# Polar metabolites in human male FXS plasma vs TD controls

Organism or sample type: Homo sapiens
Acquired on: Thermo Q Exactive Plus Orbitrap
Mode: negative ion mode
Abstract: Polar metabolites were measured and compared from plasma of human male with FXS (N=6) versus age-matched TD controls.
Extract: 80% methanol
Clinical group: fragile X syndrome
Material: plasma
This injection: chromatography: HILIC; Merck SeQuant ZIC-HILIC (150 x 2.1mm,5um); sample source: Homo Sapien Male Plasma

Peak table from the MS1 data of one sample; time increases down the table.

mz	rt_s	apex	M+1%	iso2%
203.093	549	8.7e4	-	-
89.013	549	7.9e4	-	-
142.040	549	7.3e4	-	-
83.012	550	4.6e5	-	-
94.976	550	1.9e5	-	-
164.046	550	1.5e5	-	-
390.982	550	1.1e5	-	-
171.040	550	7.7e4	-	-
118.021	550	7.5e4	-	-
364.985	550	7.0e4	-	-
99.007	552	8.2e5	-	-
91.029	552	6.5e5	-	-
165.039	552	5.3e5	-	-
71.012	552	4.3e5	-	-
135.030	552	1.4e5	-	-
132.019	552	1.1e5	-	-
210.033	552	8.8e4	-	-
188.985	552	8.7e4	-	-
460.973	552	8.0e4	-	-
134.959	552	6.9e4	-	-
153.030	552	6.6e4	-	-
442.963	552	2.8e5	19	-
116.034	553	3.1e5	-	-
94.976	553	2.2e5	-	-
196.062	553	1.3e5	-	-
298.024	555	1.6e5	9	-
284.974	555	1.3e5	-	-
130.997	555	9.3e4	-	-
126.055	555	7.4e4	-	-
71.012	556	4.1e5	-	-
240.020	556	2.7e5	13	-
94.971	556	1.0e5	-	-
109.028	556	8.8e4	-	-
137.023	556	8.3e4	-	-
76.003	556	8.2e4	-	-
120.011	558	7.7e5	-	-
96.984	558	2.8e5	-	-
190.035	558	2.2e5	-	-
151.983	558	2.1e5	-	-
240.979	558	1.7e5	-	-
260.999	559	4.5e5	8	-
78.965	559	3.6e5	-	-
241.012	559	3.5e5	11	-
247.031	559	1.2e5	-	-
133.051	560	4.2e5	-	-
227.982	560	1.0e5	-	-
133.059	560	9.3e4	-	-
91.029	562	6.4e5	-	-
94.003	562	1.1e5	-	-
199.062	562	8.9e4	-	-
169.051	562	8.8e4	-	-
146.054	562	8.6e4	-	-
203.093	562	7.8e4	-	-
89.013	562	7.5e4	-	-
118.003	562	7.2e4	-	-
165.077	562	6.8e4	-	-
261.029	563	2.7e5	-	-
94.976	563	1.9e5	-	-
259.013	565	9.7e4	-	-
76.003	565	6.8e4	-	-
172.949	566	1.1e5	-	-
172.969	566	7.7e4	-	-
103.002	568	3.4e5	-	-
130.086	569	3.9e5	-	-
133.051	569	3.2e5	-	-
175.024	569	1.0e5	-	-
157.013	569	6.9e4	-	-
279.072	569	1.1e5	24	-
152.001	570	5.2e5	-	-
194.939	570	3.2e5	-	-
77.968	572	4.9e5	-	-
133.051	572	4.6e5	-	-
78.965	572	4.0e5	-	-
103.002	572	3.9e5	-	-
156.951	572	1.1e5	-	-
199.062	573	8.7e4	-	-
164.071	573	7.9e4	-	-
117.054	573	7.5e4	-	-
170.081	573	7.4e4	-	-
234.933	573	7.2e4	-	-
106.980	575	1.9e5	-	-
133.018	575	7.6e4	-	-
94.976	576	2.0e5	-	-
313.931	576	7.8e4	25	-
104.034	576	7.3e4	-	-
163.024	578	2.0e5	-	-
72.992	578	1.3e5	-	-
236.988	578	1.2e5	-	-
333.059	578	9.8e4	-	-
78.965	579	4.0e5	-	-
134.959	579	8.9e4	-	-
215.032	579	8.2e4	-	-
204.088	579	7.3e4	-	-
105.018	581	3.0e5	-	-
165.018	581	2.3e5	-	-
221.012	581	2.0e5	-	-
230.997	581	1.6e5	-	-
94.991	581	1.3e5	-	-
176.001	581	1.1e5	-	-
181.071	581	9.0e4	-	-
